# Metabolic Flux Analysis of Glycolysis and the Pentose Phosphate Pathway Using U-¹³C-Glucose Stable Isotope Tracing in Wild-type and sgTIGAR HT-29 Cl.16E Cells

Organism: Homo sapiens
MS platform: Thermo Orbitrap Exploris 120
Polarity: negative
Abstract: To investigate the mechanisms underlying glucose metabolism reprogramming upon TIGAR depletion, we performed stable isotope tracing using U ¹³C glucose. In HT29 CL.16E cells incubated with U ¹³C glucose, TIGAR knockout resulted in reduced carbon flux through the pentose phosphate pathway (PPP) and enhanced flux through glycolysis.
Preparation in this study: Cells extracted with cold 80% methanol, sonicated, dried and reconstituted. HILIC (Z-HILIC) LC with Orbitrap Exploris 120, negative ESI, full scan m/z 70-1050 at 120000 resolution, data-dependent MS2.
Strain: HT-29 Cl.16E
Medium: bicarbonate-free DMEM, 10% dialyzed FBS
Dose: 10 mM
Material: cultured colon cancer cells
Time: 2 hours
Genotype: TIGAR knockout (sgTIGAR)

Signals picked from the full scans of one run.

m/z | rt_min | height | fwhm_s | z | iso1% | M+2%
158.9391 | 0.35 | 3.1e5 | 2 | - | - | -
375.2422 | 0.35 | 3.0e5 | 1 | - | - | -
390.2398 | 0.35 | 3.0e5 | 2 | - | - | -
678.3860 | 0.35 | 2.9e5 | 1 | - | - | -
329.1548 | 0.35 | 2.9e5 | 2 | - | - | -
529.0850 | 0.35 | 2.8e5 | 1 | - | - | -
518.9672 | 0.35 | 2.8e5 | 2 | - | - | -
534.2624 | 0.35 | 2.6e5 | 2 | - | - | -
570.2601 | 0.35 | 2.2e5 | 1 | - | - | -
269.1394 | 0.35 | 1.9e5 | 2 | - | - | -
419.3529 | 0.35 | 1.7e5 | 1 | - | - | -
221.1547 | 0.36 | 1.8e6 | 3 | 1 | 22 | -
250.1449 | 0.36 | 1.6e6 | 2 | - | - | -
116.9286 | 0.36 | 1.4e6 | 3 | - | - | -
337.3113 | 0.36 | 9.4e5 | 2 | - | - | -
865.5022 | 0.36 | 8.9e5 | 2 | 1 | 68 | -
507.2881 | 0.36 | 8.2e5 | 3 | - | - | -
233.1547 | 0.36 | 8.0e5 | 3 | - | - | -
417.3222 | 0.36 | 7.7e5 | 2 | 1 | 33 | -
389.2910 | 0.36 | 5.6e5 | 2 | 1 | 24 | -
277.1661 | 0.36 | 4.1e5 | 2 | - | - | -
298.1295 | 0.36 | 3.3e5 | 2 | - | - | -
368.2353 | 0.36 | 1.9e5 | 2 | - | - | -
241.1446 | 0.36 | 1.9e5 | 1 | - | - | -
547.3074 | 0.36 | 8.2e5 | 1 | - | - | -
447.2703 | 0.36 | 7.6e5 | 3 | - | - | -
134.8947 | 0.36 | 6.7e5 | 4 | - | - | -
550.2820 | 0.36 | 5.9e5 | 2 | - | - | -
421.2265 | 0.36 | 5.7e5 | 2 | - | - | -
418.9734 | 0.36 | 5.4e5 | 2 | - | - | -
367.2310 | 0.36 | 3.7e5 | 1 | - | - | -
913.3448 | 0.36 | 3.6e5 | 2 | - | - | -
435.2694 | 0.36 | 3.2e5 | 2 | - | - | -
773.5332 | 0.37 | 1.6e6 | 3 | - | - | -
891.3679 | 0.37 | 1.4e6 | 1 | - | - | -
791.4865 | 0.37 | 1.3e6 | 3 | 1 | 52 | -
893.3656 | 0.37 | 1.2e6 | 1 | - | - | -
425.0564 | 0.37 | 1.1e6 | 3 | - | - | -
658.5160 | 0.37 | 8.0e5 | 2 | 1 | 59 | -
427.0536 | 0.37 | 8.0e5 | 3 | - | - | -
721.2395 | 0.37 | 5.0e5 | 2 | - | - | -
368.9765 | 0.37 | 4.8e5 | 2 | - | - | -
73.0295 | 0.37 | 4.5e5 | 5 | - | - | -
413.1968 | 0.37 | 4.3e5 | 2 | - | - | -
410.1620 | 0.37 | 4.0e5 | 1 | - | - | -
745.5022 | 0.37 | 1.8e6 | 3 | - | - | -
473.0590 | 0.37 | 1.7e6 | 2 | 1 | 21 | -
765.2634 | 0.37 | 1.4e6 | 2 | 1 | 57 | 81
492.0457 | 0.37 | 1.4e6 | 2 | 1 | 23 | -
719.2424 | 0.37 | 1.2e6 | 2 | - | - | -
713.3218 | 0.37 | 9.3e5 | 2 | - | - | -
890.5910 | 0.37 | 9.2e5 | 2 | 1 | 56 | -
154.9905 | 0.37 | 7.7e5 | 2 | - | - | -
368.2418 | 0.37 | 6.5e5 | 2 | - | - | -
381.2315 | 0.37 | 6.5e5 | 2 | - | - | -
420.1452 | 0.37 | 6.4e5 | 3 | - | - | -
285.0534 | 0.37 | 5.9e5 | 3 | - | - | -
295.2642 | 0.37 | 5.8e5 | 2 | - | - | -
167.1441 | 0.37 | 5.6e5 | 2 | - | - | -
79.0365 | 0.37 | 5.1e5 | 1 | - | - | -
479.0249 | 0.37 | 5.0e5 | 3 | - | - | -
407.1874 | 0.37 | 4.7e5 | 2 | - | - | -
121.2701 | 0.37 | 4.5e5 | 1 | - | - | -
682.2827 | 0.37 | 4.2e5 | 3 | - | - | -
224.0279 | 0.38 | 1.4e6 | 4 | - | - | -
472.0563 | 0.38 | 1.0e6 | 2 | - | - | -
328.2365 | 0.38 | 9.5e5 | 2 | - | - | -
850.5962 | 0.38 | 8.7e5 | 4 | 1 | 47 | -
753.2965 | 0.38 | 8.6e5 | 2 | - | - | -
78.8147 | 0.38 | 8.3e5 | 2 | - | - | -
309.2799 | 0.38 | 8.2e5 | 3 | - | - | -
340.2103 | 0.38 | 7.7e5 | 2 | - | - | -
892.6069 | 0.38 | 7.3e5 | 2 | - | - | -
606.9809 | 0.38 | 5.8e5 | 2 | - | - | -
669.4371 | 0.38 | 4.8e5 | 2 | - | - | -
121.7694 | 0.38 | 4.1e5 | 2 | - | - | -
729.2968 | 0.38 | 1.7e6 | 2 | 1 | 46 | 56
630.4849 | 0.38 | 9.1e5 | 2 | - | - | -
838.5603 | 0.38 | 8.9e5 | 6 | - | - | -
112.9856 | 0.38 | 8.6e5 | 5 | - | - | -
353.2003 | 0.38 | 6.9e5 | 2 | - | - | -
695.3121 | 0.38 | 6.8e5 | 2 | - | - | -
240.0593 | 0.38 | 5.8e5 | 2 | - | - | -
385.2361 | 0.38 | 5.2e5 | 2 | - | - | -
75.8115 | 0.38 | 5.2e5 | 2 | - | - | -
299.3089 | 0.38 | 4.0e5 | 2 | - | - | -
128.0353 | 0.38 | 3.8e5 | 2 | - | - | -
269.7708 | 0.38 | 3.0e5 | 2 | - | - | -
157.0240 | 0.39 | 1.5e6 | 1 | - | - | -
347.2035 | 0.39 | 1.5e6 | 2 | - | - | -
75.7000 | 0.39 | 1.3e6 | 2 | - | - | -
866.5914 | 0.39 | 1.3e6 | 3 | 1 | 36 | -
840.5759 | 0.39 | 1.3e6 | 5 | 1 | 51 | -
309.1744 | 0.39 | 1.2e6 | 2 | - | - | -
298.0722 | 0.39 | 1.1e6 | 3 | - | - | -
679.2806 | 0.39 | 1.0e6 | 2 | - | - | -
705.2964 | 0.39 | 9.7e5 | 2 | - | - | -
75.9219 | 0.39 | 9.4e5 | 2 | - | - | -
727.2806 | 0.39 | 8.6e5 | 2 | - | - | -
318.9798 | 0.39 | 8.2e5 | 1 | - | - | -
561.4863 | 0.39 | 8.0e5 | 2 | - | - | -
714.3263 | 0.39 | 7.8e5 | 3 | - | - | -
774.5658 | 0.39 | 7.1e5 | 5 | - | - | -
667.2812 | 0.39 | 6.7e5 | 2 | - | - | -
827.5935 | 0.39 | 6.4e5 | 3 | - | - | -
267.2733 | 0.39 | 5.8e5 | 2 | - | - | -
830.6278 | 0.39 | 5.8e5 | 2 | - | - | -
711.3061 | 0.39 | 5.8e5 | 2 | - | - | -
353.2098 | 0.39 | 5.3e5 | 2 | - | - | -
717.4704 | 0.39 | 5.1e5 | 2 | - | - | -
338.1246 | 0.39 | 4.9e5 | 2 | - | - | -
819.5505 | 0.39 | 4.8e5 | 2 | - | - | -
183.0119 | 0.39 | 4.8e5 | 2 | - | - | -
852.6116 | 0.39 | 4.7e5 | 3 | - | - | -
559.4707 | 0.39 | 4.5e5 | 2 | - | - | -
395.2440 | 0.39 | 3.0e5 | 4 | - | - | -
669.2780 | 0.39 | 3.0e5 | 2 | - | - | -
201.0709 | 0.39 | 1.6e6 | 4 | 1 | 22 | -
814.5603 | 0.39 | 1.5e6 | 5 | - | - | -
533.4549 | 0.39 | 9.7e5 | 2 | - | - | -
804.6121 | 0.39 | 9.1e5 | 5 | - | - | -
839.5631 | 0.39 | 7.9e5 | 3 | - | - | -
472.0655 | 0.39 | 6.5e5 | 3 | - | - | -
826.5969 | 0.39 | 6.2e5 | 3 | - | - | -
266.1473 | 0.39 | 5.4e5 | 2 | - | - | -
824.5808 | 0.39 | 5.3e5 | 3 | - | - | -
85.0043 | 0.39 | 4.5e5 | 5 | - | - | -
776.5807 | 0.40 | 1.9e6 | 6 | - | - | -
842.5916 | 0.40 | 1.9e6 | 5 | 1 | 49 | -
184.9843 | 0.40 | 1.8e6 | 2 | - | - | -
864.5758 | 0.40 | 1.7e6 | 3 | 1 | 34 | -
200.0120 | 0.40 | 1.0e6 | 1 | - | - | -
277.1445 | 0.40 | 9.7e5 | 3 | - | - | -
341.2697 | 0.40 | 9.2e5 | 3 | - | - | -
782.3268 | 0.40 | 8.9e5 | 2 | - | - | -
306.2520 | 0.40 | 8.7e5 | 3 | - | - | -
300.0879 | 0.40 | 8.5e5 | 2 | - | - | -
91.0301 | 0.40 | 7.8e5 | 1 | - | - | -
277.1809 | 0.40 | 7.4e5 | 2 | - | - | -
166.0510 | 0.40 | 6.5e5 | 1 | - | - | -
210.0772 | 0.40 | 5.6e5 | 1 | - | - | -
357.1495 | 0.40 | 1.8e6 | 4 | 1 | 38 | -
804.5767 | 0.40 | 1.4e6 | 5 | 1 | 45 | -
357.2662 | 0.40 | 1.3e6 | 3 | - | - | -
802.5972 | 0.40 | 1.3e6 | 4 | 1 | 48 | -
830.5917 | 0.40 | 1.3e6 | 4 | 1 | 45 | -
749.5318 | 0.40 | 1.2e6 | 4 | - | - | -
774.5443 | 0.40 | 1.1e6 | 4 | - | - | -
277.2173 | 0.40 | 8.9e5 | 3 | - | - | -
321.2201 | 0.40 | 7.2e5 | 2 | - | - | -
422.3276 | 0.40 | 6.4e5 | 3 | - | - | -
655.2624 | 0.40 | 6.1e5 | 2 | - | - | -
90.7312 | 0.40 | 6.1e5 | 3 | - | - | -
750.5443 | 0.40 | 5.0e5 | 2 | - | - | -
299.2017 | 0.40 | 4.3e5 | 2 | - | - | -
238.0721 | 0.40 | 7.7e5 | 2 | - | - | -
335.2204 | 0.40 | 4.7e5 | 2 | - | - | -
765.5257 | 0.40 | 4.4e5 | 4 | - | - | -
836.5444 | 0.40 | 4.4e5 | 2 | - | - | -
193.0870 | 0.40 | 3.6e5 | 2 | - | - | -
84.7259 | 0.40 | 2.7e5 | 4 | - | - | -
724.2202 | 0.40 | 2.4e5 | 1 | - | - | -
239.2017 | 0.41 | 1.7e6 | 3 | 1 | 21 | -
165.0409 | 0.41 | 1.5e6 | 1 | - | - | -
802.5600 | 0.41 | 9.8e5 | 4 | - | - | -
149.0608 | 0.41 | 6.0e5 | 2 | - | - | -
262.9760 | 0.41 | 5.7e5 | 1 | - | - | -
805.6151 | 0.41 | 5.4e5 | 5 | - | - | -
267.2643 | 0.41 | 5.1e5 | 3 | - | - | -
218.9862 | 0.41 | 4.7e5 | 1 | - | - | -
152.0354 | 0.41 | 4.6e5 | 1 | - | - | -
800.5824 | 0.41 | 3.8e5 | 3 | - | - | -
87.6166 | 0.41 | 3.4e5 | 4 | - | - | -
762.5077 | 0.41 | 1.4e6 | 4 | - | - | -
754.2953 | 0.41 | 1.1e6 | 2 | 1 | 71 | 67
185.1545 | 0.41 | 9.8e5 | 2 | - | - | -
251.2017 | 0.41 | 7.8e5 | 3 | - | - | -
777.5841 | 0.41 | 7.8e5 | 6 | - | - | -
299.0264 | 0.41 | 7.7e5 | 1 | - | - | -
772.5293 | 0.41 | 7.4e5 | 3 | - | - | -
815.5637 | 0.41 | 6.6e5 | 4 | - | - | -
309.2048 | 0.41 | 6.2e5 | 2 | - | - | -
775.5464 | 0.41 | 5.1e5 | 5 | - | - | -
766.5401 | 0.41 | 4.8e5 | 5 | - | - | -
847.6168 | 0.41 | 3.8e5 | 4 | - | - | -
734.5137 | 0.41 | 3.2e5 | 2 | - | - | -
821.5659 | 0.41 | 3.1e5 | 2 | - | - | -
309.1532 | 0.41 | 2.7e5 | 2 | - | - | -
321.1497 | 0.41 | 2.6e5 | 2 | - | - | -
869.6089 | 0.41 | 2.5e5 | 4 | - | - | -
237.1860 | 0.42 | 1.6e6 | 3 | 1 | 14 | -
200.1735 | 0.42 | 9.6e5 | 1 | - | - | -
736.4922 | 0.42 | 6.4e5 | 3 | 1 | 56 | -
738.5073 | 0.42 | 4.8e5 | 4 | - | - | -
821.6001 | 0.42 | 4.5e5 | 4 | - | - | -
597.2030 | 0.42 | 4.4e5 | 2 | - | - | -
556.2680 | 0.42 | 4.4e5 | 3 | - | - | -
700.5285 | 0.42 | 4.1e5 | 3 | - | - | -
740.5239 | 0.42 | 3.7e5 | 4 | - | - | -
554.2523 | 0.42 | 3.5e5 | 2 | - | - | -
